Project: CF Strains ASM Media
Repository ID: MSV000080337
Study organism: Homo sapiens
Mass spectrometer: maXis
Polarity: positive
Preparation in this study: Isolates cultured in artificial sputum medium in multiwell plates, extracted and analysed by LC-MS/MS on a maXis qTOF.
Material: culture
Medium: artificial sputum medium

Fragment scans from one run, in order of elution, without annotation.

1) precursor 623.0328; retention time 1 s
Dominant, >50% | 540.008, 623.030
Major, 15-50% | 413.978, 415.973, 475.994, 477.996, 478.971, 558.011
Minor, 4-15% | 310.938, 620.982

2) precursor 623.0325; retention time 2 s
Dominant, >50% | 540.009, 623.034
Major, 15-50% | 477.985, 558.021
Minor, 4-15% | 101.991, 455.994, 475.991, 541.004, 543.012, 602.010

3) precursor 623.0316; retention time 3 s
Dominant, >50% | 540.005, 623.030
Major, 15-50% | 245.936, 246.919, 351.962, 415.963, 475.994, 477.993
Minor, 4-15% | 393.974, 558.017

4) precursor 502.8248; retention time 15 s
Dominant, >50% | 164.929
Major, 15-50% | 196.876, 266.878, 284.889, 304.836, 320.808, 322.840, 344.829, 362.837, 368.828

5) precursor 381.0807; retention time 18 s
Dominant, >50% | 164.929
Major, 15-50% | 266.876
Minor, 4-15% | 124.937, 142.947, 182.898, 196.875, 202.887, 218.856, 220.896, 285.076

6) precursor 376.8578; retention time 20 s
Dominant, >50% | 180.904
Major, 15-50% | 158.921, 164.930, 260.872, 278.879
Minor, 4-15% | 142.949, 178.075, 182.902, 266.879, 375.114

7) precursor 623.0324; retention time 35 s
Dominant, >50% | 540.003, 623.030
Major, 15-50% | 123.995, 331.952, 349.963, 393.975, 413.983, 415.976, 475.990, 558.018

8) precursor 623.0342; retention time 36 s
Dominant, >50% | 540.004, 623.034
Major, 15-50% | 289.938, 330.010, 393.970, 415.974, 455.994, 475.989, 477.986, 558.017

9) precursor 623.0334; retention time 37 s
Dominant, >50% | 393.968, 540.002, 623.034
Major, 15-50% | 226.973, 351.965, 415.979, 475.994, 477.989, 541.012, 558.012

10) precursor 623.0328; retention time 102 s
Dominant, >50% | 540.003, 623.035
Major, 15-50% | 273.983, 331.954, 358.828, 455.986, 457.986, 475.999, 477.988, 558.018

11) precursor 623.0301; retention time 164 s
Dominant, >50% | 540.006, 623.031
Major, 15-50% | 188.003, 211.112, 225.950, 393.969, 415.982, 477.988, 541.011, 558.016

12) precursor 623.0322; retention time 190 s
Dominant, >50% | 540.008, 623.031
Major, 15-50% | 101.073, 289.941, 310.971, 393.980, 395.954, 475.996, 558.015, 568.755

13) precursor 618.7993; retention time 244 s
Dominant, >50% | 110.070, 230.133, 362.172, 475.988, 477.984, 540.011
Major, 15-50% | 165.054, 285.136, 303.148, 351.963

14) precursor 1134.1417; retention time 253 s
Dominant, >50% | 213.146
Major, 15-50% | 214.145, 569.149, 943.992
Minor, 4-15% | 301.203, 343.206, 701.388, 772.589, 923.001, 1132.215

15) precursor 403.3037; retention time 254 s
Dominant, >50% | 213.146
Minor, 4-15% | 86.094, 135.072, 170.128, 211.095, 213.956, 214.145, 240.107, 244.097, 250.962

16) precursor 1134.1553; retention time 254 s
Dominant, >50% | 213.145
Major, 15-50% | 214.152
Minor, 4-15% | 135.000, 193.898, 212.870, 216.765, 784.103, 885.406, 944.010, 1094.346

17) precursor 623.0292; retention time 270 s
Dominant, >50% | 540.005, 623.027
Major, 15-50% | 129.101, 210.106, 248.984, 415.971, 475.996, 477.987, 541.017, 558.025

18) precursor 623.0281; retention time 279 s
Dominant, >50% | 540.010, 623.032
Major, 15-50% | 351.964, 393.970, 424.921, 467.336, 477.982, 494.019, 541.006, 558.018

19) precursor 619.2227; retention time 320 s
Dominant, >50% | 271.227, 349.004, 475.997, 540.009
Major, 15-50% | 229.930, 256.962, 355.905, 404.944, 413.987, 414.270

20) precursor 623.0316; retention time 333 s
Dominant, >50% | 477.984, 540.009, 623.030
Major, 15-50% | 376.031, 431.887, 475.984, 478.094, 514.687, 541.003, 558.014

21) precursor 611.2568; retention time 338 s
Dominant, >50% | 285.243
Minor, 4-15% | 97.100, 109.117, 125.096, 229.214, 286.244, 313.234, 381.094, 414.898, 416.275

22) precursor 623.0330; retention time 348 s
Dominant, >50% | 477.995, 540.012, 623.032
Major, 15-50% | 299.254, 373.964, 393.972, 415.964, 558.032, 599.082, 619.419

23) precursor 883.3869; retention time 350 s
Dominant, >50% | 453.188
Major, 15-50% | 454.189
Minor, 4-15% | 132.989, 300.989, 451.175, 465.259, 577.846, 601.224, 697.886, 811.048

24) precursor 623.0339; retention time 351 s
Dominant, >50% | 299.257, 540.007
Major, 15-50% | 300.260, 323.099, 351.956, 475.990, 477.986, 558.027, 621.023, 623.032

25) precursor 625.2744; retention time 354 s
Dominant, >50% | 299.259, 622.026
Major, 15-50% | 155.009, 300.264, 475.993, 540.008, 541.009, 623.030
Minor, 4-15% | 111.118, 115.034

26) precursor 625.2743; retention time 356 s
Dominant, >50% | 299.260, 300.266, 622.026
Major, 15-50% | 455.993, 623.033
Minor, 4-15% | 240.132, 386.980, 558.018, 622.134, 622.822

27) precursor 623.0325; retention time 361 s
Dominant, >50% | 299.254
Major, 15-50% | 118.004, 255.123, 300.263, 455.992, 475.991, 477.981, 540.002, 558.009, 623.033

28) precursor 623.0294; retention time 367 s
Dominant, >50% | 285.239, 393.983, 437.191, 438.205, 477.989, 478.990, 540.007, 623.037
Major, 15-50% | 188.961, 291.934

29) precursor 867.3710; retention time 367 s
Dominant, >50% | 453.167
Major, 15-50% | 454.169, 455.164
Minor, 4-15% | 437.197, 456.172
Trace, <4% | 297.060, 330.760, 772.887, 806.960, 830.782

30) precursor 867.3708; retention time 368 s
Dominant, >50% | 453.167
Major, 15-50% | 454.169, 455.166
Minor, 4-15% | 437.195, 438.195, 452.810, 456.166
Trace, <4% | 255.056, 453.275, 457.165
